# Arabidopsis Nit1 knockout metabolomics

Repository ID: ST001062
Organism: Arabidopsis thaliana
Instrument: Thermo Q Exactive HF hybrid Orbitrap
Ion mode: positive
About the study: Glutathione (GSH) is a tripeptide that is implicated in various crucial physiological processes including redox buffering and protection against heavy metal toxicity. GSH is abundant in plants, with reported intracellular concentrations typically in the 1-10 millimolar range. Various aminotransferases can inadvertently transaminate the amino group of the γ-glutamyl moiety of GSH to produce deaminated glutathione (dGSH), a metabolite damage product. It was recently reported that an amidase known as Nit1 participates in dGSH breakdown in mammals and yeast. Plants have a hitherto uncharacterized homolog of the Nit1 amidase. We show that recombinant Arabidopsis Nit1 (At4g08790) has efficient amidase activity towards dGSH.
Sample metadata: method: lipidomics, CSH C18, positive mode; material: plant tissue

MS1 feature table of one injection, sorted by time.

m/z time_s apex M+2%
317.1154 762 2.0e6 -
156.1134 762 1.9e6 -
158.9642 762 1.1e6 -
420.8855 762 1.1e6 -
352.8979 762 1.0e6 -
488.8733 762 7.7e5 -
429.2406 762 6.3e5 -
556.8608 762 5.6e5 -
284.9105 762 4.5e5 -
498.9016 762 1.1e6 -
294.9394 762 1.1e6 -
893.5464 762 8.4e5 -
624.8476 762 5.1e5 -
242.1210 763 2.3e6 -
769.4875 763 2.2e6 -
300.1451 763 3.3e6 -
187.0578 763 1.7e6 -
258.0980 763 1.5e6 13
200.0741 763 1.1e6 -
284.9939 763 1.1e6 -
146.1654 763 5.0e5 -
324.2174 764 2.8e6 -
128.9537 764 2.1e6 -
198.9569 764 1.4e6 -
164.9208 764 1.1e6 -
252.0460 764 7.4e5 -
258.1502 764 5.9e5 -
264.9287 764 6.3e5 -
362.9269 765 1.1e6 -
430.9144 765 9.4e5 -
294.9395 765 6.5e5 -
218.9201 765 5.6e5 -
352.8979 765 5.1e5 -
420.8855 765 4.8e5 -
163.1331 769 1.4e6 -
